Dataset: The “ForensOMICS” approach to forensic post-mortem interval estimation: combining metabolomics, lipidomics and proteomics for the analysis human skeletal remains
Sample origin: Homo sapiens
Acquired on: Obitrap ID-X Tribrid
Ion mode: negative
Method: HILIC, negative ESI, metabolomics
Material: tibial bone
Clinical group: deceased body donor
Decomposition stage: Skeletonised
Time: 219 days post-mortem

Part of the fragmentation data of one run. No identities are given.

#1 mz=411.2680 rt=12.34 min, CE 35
strong (>30%): 72.908 217.124 220.008 272.859

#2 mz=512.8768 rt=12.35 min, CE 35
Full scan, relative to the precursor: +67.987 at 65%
strong (>30%): 70.974 104.953 108.063 112.985 131.068 243.034 266.194

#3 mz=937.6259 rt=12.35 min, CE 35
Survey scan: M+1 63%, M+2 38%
strong (>30%): 892.622
medium (5-30%): 104.848 114.043 323.299 332.156 337.718 386.265 510.582 515.051 760.528

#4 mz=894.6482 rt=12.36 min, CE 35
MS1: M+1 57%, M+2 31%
strong (>30%): 104.145 109.855 123.976 129.861 181.891 232.184 310.088 365.779 562.510 615.500

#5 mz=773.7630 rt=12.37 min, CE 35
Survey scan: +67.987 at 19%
strong (>30%): 595.383 727.478 773.763
medium (5-30%): 227.200 245.121 255.232 256.235 319.927 462.284 463.287

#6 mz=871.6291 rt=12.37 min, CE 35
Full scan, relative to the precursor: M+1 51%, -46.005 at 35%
strong (>30%): 138.833 253.265 265.026 304.325 388.219 400.685 455.089 533.211 635.713 824.906

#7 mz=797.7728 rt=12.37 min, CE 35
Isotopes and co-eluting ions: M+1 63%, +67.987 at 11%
strong (>30%): 797.772
medium (5-30%): 227.200 255.231 281.247 283.262
weak (<5%): 466.905 569.858 619.404 651.219 653.633

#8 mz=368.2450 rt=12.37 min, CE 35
strong (>30%): 224.076 296.096 324.092
medium (5-30%): 75.887 90.938 135.094 136.932 250.285 264.312 292.106

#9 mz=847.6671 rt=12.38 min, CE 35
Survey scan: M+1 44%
strong (>30%): 627.519 669.565 801.660
medium (5-30%): 137.992 453.658 775.601

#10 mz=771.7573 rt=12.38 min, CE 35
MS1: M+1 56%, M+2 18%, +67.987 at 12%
strong (>30%): 255.231 771.756
medium (5-30%): 227.200 283.262
weak (<5%): 167.923 198.969 199.005 199.169 327.192 676.271

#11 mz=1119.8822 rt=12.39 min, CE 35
strong (>30%): 942.783
medium (5-30%): 259.313 360.806 443.855 468.044 587.909 761.170 941.783 990.903 1030.613

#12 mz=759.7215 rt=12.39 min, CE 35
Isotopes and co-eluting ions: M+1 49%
strong (>30%): 112.985 281.247 283.262 627.519 731.013
medium (5-30%): 143.823 162.022 231.158 231.992 258.809

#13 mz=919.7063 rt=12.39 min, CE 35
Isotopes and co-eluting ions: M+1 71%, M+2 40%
strong (>30%): 742.607 874.703
medium (5-30%): 741.605
weak (<5%): 610.510

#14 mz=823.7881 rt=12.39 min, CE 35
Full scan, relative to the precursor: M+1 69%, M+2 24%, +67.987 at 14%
strong (>30%): 281.247 823.787
medium (5-30%): 253.216 571.126 777.536
weak (<5%): 168.099 231.903 407.351 407.384 761.505

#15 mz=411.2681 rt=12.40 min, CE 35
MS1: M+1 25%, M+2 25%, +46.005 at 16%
strong (>30%): 78.918 101.889 104.926 121.151

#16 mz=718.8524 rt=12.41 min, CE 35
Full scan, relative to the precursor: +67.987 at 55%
strong (>30%): 104.950 174.956 242.943 310.930 672.362
medium (5-30%): 120.001 120.129 167.846 221.778 390.169

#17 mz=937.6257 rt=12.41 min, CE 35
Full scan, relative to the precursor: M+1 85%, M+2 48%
strong (>30%): 892.621
medium (5-30%): 104.890 204.227 226.023 365.259 706.911 760.527
weak (<5%): 101.973 104.894 120.945

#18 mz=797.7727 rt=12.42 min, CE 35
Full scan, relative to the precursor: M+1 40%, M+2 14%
strong (>30%): 797.772
medium (5-30%): 255.231 281.247 283.263
weak (<5%): 227.199 253.216 425.522 454.519 619.404 751.500

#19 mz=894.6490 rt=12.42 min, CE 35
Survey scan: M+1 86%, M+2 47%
strong (>30%): 115.012 118.897 128.940 148.925 170.155 189.076 201.881 205.881 537.753 692.109

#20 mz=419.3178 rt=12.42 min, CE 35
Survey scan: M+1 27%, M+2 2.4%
strong (>30%): 88.050 89.024 148.949 216.935 277.844 357.282

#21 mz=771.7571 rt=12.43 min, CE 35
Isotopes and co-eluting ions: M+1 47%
strong (>30%): 462.284 463.288 595.384 727.480
medium (5-30%): 232.944 474.443 516.323 568.346 594.383 737.613

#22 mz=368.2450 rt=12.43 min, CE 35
strong (>30%): 199.044 223.907 224.076 271.183 296.097 324.091 337.042
medium (5-30%): 69.953 104.954 316.655

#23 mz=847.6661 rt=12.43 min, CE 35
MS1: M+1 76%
strong (>30%): 627.519 669.566 801.661
medium (5-30%): 119.090 249.019 385.975 388.100 409.451 411.778 431.213

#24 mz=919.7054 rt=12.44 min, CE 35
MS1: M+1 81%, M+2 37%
strong (>30%): 742.606 874.702
medium (5-30%): 741.604
weak (<5%): 609.506 610.512 628.519

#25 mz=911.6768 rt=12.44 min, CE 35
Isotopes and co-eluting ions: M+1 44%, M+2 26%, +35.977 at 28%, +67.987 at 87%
strong (>30%): 99.036 104.023 115.985 142.882 155.192 312.133 429.681 739.758 793.091 862.432

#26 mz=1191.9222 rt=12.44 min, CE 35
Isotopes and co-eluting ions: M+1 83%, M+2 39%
strong (>30%): 243.753 283.086 525.701 670.283 807.784 970.772 1013.818 1055.862
medium (5-30%): 128.083 271.068

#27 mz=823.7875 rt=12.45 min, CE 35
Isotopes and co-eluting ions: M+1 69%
strong (>30%): 281.247 823.788
medium (5-30%): 104.906 137.081 138.149 185.212 198.115 253.215 257.130 777.534

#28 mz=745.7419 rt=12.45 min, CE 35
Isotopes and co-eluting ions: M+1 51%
strong (>30%): 745.741
medium (5-30%): 92.076 102.102 203.119 227.201 255.231 283.262
weak (<5%): 93.995

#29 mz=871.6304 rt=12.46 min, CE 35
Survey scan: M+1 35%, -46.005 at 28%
strong (>30%): 161.887 169.154 183.232 238.966 312.818 313.255 348.978 769.469 790.226 821.910

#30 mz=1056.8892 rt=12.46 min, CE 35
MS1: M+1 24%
strong (>30%): 1056.890
weak (<5%): 325.726 434.116 454.494 608.554 810.158 841.011 849.537 896.046 1000.832

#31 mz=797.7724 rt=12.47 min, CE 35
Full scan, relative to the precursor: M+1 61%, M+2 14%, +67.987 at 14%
strong (>30%): 281.247 797.772
medium (5-30%): 253.216 255.231 283.263 348.337 398.139 611.475 637.280 650.029

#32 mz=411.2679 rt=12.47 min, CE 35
strong (>30%): 78.918 116.974 138.927 173.962

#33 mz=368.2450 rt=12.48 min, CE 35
strong (>30%): 296.097 324.092
medium (5-30%): 124.018 131.897 147.009 163.922 199.791 240.931 254.900 260.287

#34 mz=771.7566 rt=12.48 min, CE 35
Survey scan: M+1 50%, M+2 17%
strong (>30%): 227.200 771.757
medium (5-30%): 211.939 218.871 255.231 283.262 306.897 338.280 449.060 578.451

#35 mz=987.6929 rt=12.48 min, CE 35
strong (>30%): 941.780
medium (5-30%): 819.578
weak (<5%): 112.985 287.870 335.664 432.411 434.913 663.184 687.486 848.741

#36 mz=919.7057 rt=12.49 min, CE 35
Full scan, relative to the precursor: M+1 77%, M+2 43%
strong (>30%): 742.606 874.702
medium (5-30%): 741.604
weak (<5%): 609.505 610.511

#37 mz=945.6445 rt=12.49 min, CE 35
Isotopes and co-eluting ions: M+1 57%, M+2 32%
strong (>30%): 112.985 149.156 152.018 165.896 178.980 301.204 350.846 420.090 517.908
medium (5-30%): 100.057

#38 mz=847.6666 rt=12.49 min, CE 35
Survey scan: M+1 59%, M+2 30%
strong (>30%): 627.517 669.566 801.661
medium (5-30%): 167.997 191.918 220.972 287.060 299.951 609.504 684.076

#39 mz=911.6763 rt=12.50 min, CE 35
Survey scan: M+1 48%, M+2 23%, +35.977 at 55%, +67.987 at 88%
strong (>30%): 295.174 296.029 381.028 436.026 464.312 512.514 597.470 752.372 757.334 789.801

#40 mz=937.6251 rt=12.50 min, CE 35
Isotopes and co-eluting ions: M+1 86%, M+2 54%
strong (>30%): 892.622
medium (5-30%): 123.062 174.173 356.419 474.038 703.852 759.232 760.524

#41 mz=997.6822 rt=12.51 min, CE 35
strong (>30%): 819.580
medium (5-30%): 297.798 381.791 535.332 542.369 729.498 733.317 801.565 821.593 902.230

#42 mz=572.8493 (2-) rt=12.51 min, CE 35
strong (>30%): 164.926 173.402 173.411 300.900 368.888
medium (5-30%): 174.955 232.913 242.942 285.762 350.226

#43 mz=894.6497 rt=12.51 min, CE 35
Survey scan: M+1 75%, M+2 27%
strong (>30%): 112.101 124.088 185.064 234.116 334.000 347.832 478.234 636.440 845.208 851.548

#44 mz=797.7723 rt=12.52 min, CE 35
strong (>30%): 253.216 281.247 797.772
medium (5-30%): 225.185 243.032 277.249 293.927 392.156 409.335 619.402

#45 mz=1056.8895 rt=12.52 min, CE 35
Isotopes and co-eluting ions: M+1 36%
strong (>30%): 1056.890
medium (5-30%): 249.248 365.928 435.036 441.058 883.984 999.812
weak (<5%): 138.142 144.184 277.128

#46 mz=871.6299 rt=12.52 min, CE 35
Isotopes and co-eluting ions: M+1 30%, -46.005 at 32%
strong (>30%): 95.870 161.119 224.839 283.215 303.298 367.438 657.295 857.504

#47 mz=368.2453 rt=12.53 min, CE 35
strong (>30%): 172.100 224.076 296.097 324.092
medium (5-30%): 90.107

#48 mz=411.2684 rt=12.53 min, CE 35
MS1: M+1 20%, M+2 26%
strong (>30%): 67.011 78.918 132.917 266.313

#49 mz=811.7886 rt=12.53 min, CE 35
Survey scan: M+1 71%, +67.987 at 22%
strong (>30%): 269.247 811.788
medium (5-30%): 157.012 207.235 255.232 283.263 290.890 333.346 403.831 518.788

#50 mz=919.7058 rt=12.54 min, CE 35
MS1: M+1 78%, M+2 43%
strong (>30%): 742.607 874.702
medium (5-30%): 741.605
weak (<5%): 610.510

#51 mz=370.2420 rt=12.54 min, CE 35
strong (>30%): 62.996 63.052 68.995 112.985 138.138 148.917 153.040 326.128 343.678 344.349

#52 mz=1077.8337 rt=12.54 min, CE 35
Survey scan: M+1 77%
strong (>30%): 941.780
medium (5-30%): 209.906 288.740 400.044 460.530 533.329 538.814 687.482 909.645 1034.354

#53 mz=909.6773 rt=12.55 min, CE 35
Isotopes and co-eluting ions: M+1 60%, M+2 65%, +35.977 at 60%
strong (>30%): 273.698 280.260 331.902 336.954 355.872 430.030 577.690 653.426 734.265 861.852

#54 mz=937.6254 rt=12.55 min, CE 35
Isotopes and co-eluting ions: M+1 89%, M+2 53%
strong (>30%): 892.622
medium (5-30%): 174.835 299.212 397.407 434.194 581.399 637.273 876.581
weak (<5%): 159.014 247.952

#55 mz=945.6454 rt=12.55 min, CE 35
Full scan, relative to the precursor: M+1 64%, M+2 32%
strong (>30%): 112.985 291.737 419.044 606.907 879.237
medium (5-30%): 100.019 108.120

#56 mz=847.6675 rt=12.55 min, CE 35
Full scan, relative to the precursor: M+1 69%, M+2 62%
strong (>30%): 627.518 669.566 801.661
medium (5-30%): 323.732 354.215 365.772 741.601 748.155 755.898 777.027

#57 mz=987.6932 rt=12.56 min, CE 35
strong (>30%): 941.779
medium (5-30%): 819.582
weak (<5%): 112.985 160.826 510.491 734.920 857.137 863.411

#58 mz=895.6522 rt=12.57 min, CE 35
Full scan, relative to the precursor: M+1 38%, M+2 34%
strong (>30%): 104.896 179.167 185.991 232.877 256.867 267.070 683.134 692.932 750.337 849.570

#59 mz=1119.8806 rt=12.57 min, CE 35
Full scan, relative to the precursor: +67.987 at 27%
strong (>30%): 941.780
medium (5-30%): 229.899 300.746 452.383 899.116 1055.871 1090.207
weak (<5%): 117.997 121.069 267.105

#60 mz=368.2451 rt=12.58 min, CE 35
strong (>30%): 199.045 224.076 248.047 296.096 324.091

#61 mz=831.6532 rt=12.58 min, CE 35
strong (>30%): 112.985 188.798
medium (5-30%): 98.029 104.877 164.013

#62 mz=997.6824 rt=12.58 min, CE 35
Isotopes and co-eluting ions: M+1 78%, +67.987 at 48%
strong (>30%): 819.581 891.622
medium (5-30%): 104.864 137.058 151.855 297.237 500.164 608.031 645.294 655.317

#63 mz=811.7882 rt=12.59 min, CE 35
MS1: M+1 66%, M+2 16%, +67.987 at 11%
strong (>30%): 269.247 811.788
medium (5-30%): 159.185 172.005 185.806 255.232 283.263 525.495 678.918 688.769

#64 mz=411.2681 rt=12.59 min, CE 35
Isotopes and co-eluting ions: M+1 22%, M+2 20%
strong (>30%): 147.298 147.308 147.317 147.327 173.405
medium (5-30%): 78.918 147.289 147.335 148.029 393.520

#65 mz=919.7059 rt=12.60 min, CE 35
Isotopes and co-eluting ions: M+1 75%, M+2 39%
strong (>30%): 742.606 874.702
medium (5-30%): 741.604
weak (<5%): 610.508

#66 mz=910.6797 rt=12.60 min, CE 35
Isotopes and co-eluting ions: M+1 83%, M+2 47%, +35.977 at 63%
strong (>30%): 99.987 117.079 265.239 496.679 610.063

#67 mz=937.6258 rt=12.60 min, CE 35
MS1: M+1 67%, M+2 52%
strong (>30%): 892.623
medium (5-30%): 226.897 303.173 460.364 760.529 876.602 906.084
weak (<5%): 103.014

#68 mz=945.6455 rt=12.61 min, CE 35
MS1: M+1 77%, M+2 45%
strong (>30%): 112.985 288.176 405.498 550.994
medium (5-30%): 104.863 201.002 228.799

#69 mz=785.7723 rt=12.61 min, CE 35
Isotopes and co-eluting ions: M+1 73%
strong (>30%): 785.771
medium (5-30%): 113.906 179.189 241.216 255.231 269.247 438.279 445.081 547.629 577.215

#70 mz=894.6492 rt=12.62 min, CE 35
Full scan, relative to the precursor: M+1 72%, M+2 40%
strong (>30%): 123.936 238.266 367.971 417.731 482.006 503.476 538.583 539.451 584.794 813.636

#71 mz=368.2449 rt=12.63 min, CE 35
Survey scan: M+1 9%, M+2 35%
strong (>30%): 177.932 199.044 215.985 223.002 224.075 244.260 267.196 268.066 296.097 324.092

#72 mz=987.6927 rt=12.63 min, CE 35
strong (>30%): 941.779
medium (5-30%): 112.985
weak (<5%): 138.985 302.291 430.383 435.900 474.410 687.485 819.583 923.775

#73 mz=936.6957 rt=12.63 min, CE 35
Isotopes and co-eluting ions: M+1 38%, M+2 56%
strong (>30%): 104.899 140.041 147.853 248.944 280.804 407.409 412.170 444.140 704.143 724.353

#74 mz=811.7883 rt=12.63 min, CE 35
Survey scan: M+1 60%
strong (>30%): 811.788
medium (5-30%): 160.132 183.224 264.862 281.245 292.011 297.790 355.377 586.225 586.849

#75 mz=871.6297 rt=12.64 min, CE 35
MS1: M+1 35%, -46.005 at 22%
strong (>30%): 94.904 96.988 113.873 126.830 331.075 338.746 501.026 837.905

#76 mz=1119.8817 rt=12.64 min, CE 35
strong (>30%): 941.780
medium (5-30%): 142.024 286.695 308.773 407.481 449.142 495.284 616.385 1022.432 1055.869

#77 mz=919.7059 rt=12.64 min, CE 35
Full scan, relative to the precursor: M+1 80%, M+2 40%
strong (>30%): 742.606 874.702
medium (5-30%): 741.604
weak (<5%): 610.509 628.521

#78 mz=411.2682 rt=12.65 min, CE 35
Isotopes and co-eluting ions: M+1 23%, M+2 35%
strong (>30%): 72.945 78.882 78.918 109.139 212.184 291.246 323.853

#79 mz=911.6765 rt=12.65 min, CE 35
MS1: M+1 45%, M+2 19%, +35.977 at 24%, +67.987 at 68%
strong (>30%): 233.054 262.958 288.125 341.733 383.056 542.882 688.726 733.946 750.526 891.711

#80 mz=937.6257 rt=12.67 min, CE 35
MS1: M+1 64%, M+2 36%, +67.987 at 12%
strong (>30%): 892.622
medium (5-30%): 118.838 158.169 216.032 436.151 749.126 802.573 839.343 869.840 876.590

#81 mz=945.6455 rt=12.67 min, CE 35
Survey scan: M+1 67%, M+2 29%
strong (>30%): 112.985 130.945 180.806 184.208 203.187 462.464 571.524 586.642 639.177 730.798

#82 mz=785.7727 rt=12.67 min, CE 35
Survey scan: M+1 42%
strong (>30%): 785.773
medium (5-30%): 241.216 255.231 269.247 387.006 400.380 566.638 702.816 762.355 764.278

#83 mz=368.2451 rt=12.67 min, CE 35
strong (>30%): 224.076 324.091
medium (5-30%): 79.103 90.873 104.928 172.201 322.107

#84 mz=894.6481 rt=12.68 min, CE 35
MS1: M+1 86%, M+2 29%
strong (>30%): 93.873 273.160 514.473 811.625 889.417

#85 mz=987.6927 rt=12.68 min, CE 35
strong (>30%): 941.779
medium (5-30%): 819.576
weak (<5%): 112.985 247.247 281.092 491.600 500.383 545.101 893.803 923.768

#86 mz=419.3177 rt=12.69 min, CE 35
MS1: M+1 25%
strong (>30%): 147.314 173.407 357.281
medium (5-30%): 89.024 147.295 147.305 147.323 147.333 184.474 274.406

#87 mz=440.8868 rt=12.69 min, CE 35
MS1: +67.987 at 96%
strong (>30%): 174.955 304.912
medium (5-30%): 146.960 163.969 164.946

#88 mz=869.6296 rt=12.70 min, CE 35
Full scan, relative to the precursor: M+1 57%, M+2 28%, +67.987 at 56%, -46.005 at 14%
strong (>30%): 139.898 143.873 147.128 152.953 161.952 183.905 186.992 298.788 305.809 823.742

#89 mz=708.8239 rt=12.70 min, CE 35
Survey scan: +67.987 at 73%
strong (>30%): 99.939 164.927 174.956 183.007 300.902 335.108 368.888 407.095 436.876 476.095

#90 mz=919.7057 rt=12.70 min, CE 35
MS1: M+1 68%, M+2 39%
strong (>30%): 742.606 874.702
medium (5-30%): 741.604
weak (<5%): 610.508 628.518

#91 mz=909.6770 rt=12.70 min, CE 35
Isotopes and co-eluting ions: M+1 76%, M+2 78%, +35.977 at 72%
strong (>30%): 264.898 281.022 410.718 508.165 519.615 548.808 589.090 617.849 631.306 796.240

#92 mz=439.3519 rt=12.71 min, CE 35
strong (>30%): 68.885 92.950 97.979 166.924 174.955 216.140 234.909 391.455 414.090

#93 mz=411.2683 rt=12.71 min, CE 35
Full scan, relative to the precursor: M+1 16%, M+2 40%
strong (>30%): 78.918 81.960 386.138 389.010
medium (5-30%): 64.045 116.999 138.921 291.190

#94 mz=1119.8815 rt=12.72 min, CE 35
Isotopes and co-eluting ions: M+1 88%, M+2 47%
strong (>30%): 941.780
medium (5-30%): 127.135 145.027 148.832 351.117 687.681 690.159 838.338 1050.688 1055.869

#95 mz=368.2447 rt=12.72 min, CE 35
strong (>30%): 76.989 104.935 209.119 224.076 296.096 302.194 324.091 365.406

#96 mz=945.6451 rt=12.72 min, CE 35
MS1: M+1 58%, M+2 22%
strong (>30%): 112.985 257.177
medium (5-30%): 104.890 169.862 202.243 260.813 423.831 424.239 726.776 771.062

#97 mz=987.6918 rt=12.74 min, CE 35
strong (>30%): 941.780
weak (<5%): 112.985 224.230 252.895 258.108 416.489 636.816 819.586 902.151 979.946

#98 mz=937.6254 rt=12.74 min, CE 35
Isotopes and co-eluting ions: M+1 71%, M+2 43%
strong (>30%): 892.623
medium (5-30%): 104.875 319.718 577.459 636.014 760.528

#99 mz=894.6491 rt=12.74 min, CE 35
strong (>30%): 92.094 107.984 108.031 138.890 229.195 289.946 293.009 372.425 870.459

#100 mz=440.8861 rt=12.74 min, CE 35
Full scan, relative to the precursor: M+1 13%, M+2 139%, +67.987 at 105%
strong (>30%): 174.955 304.912
medium (5-30%): 81.017 106.020 126.888 146.960 214.778
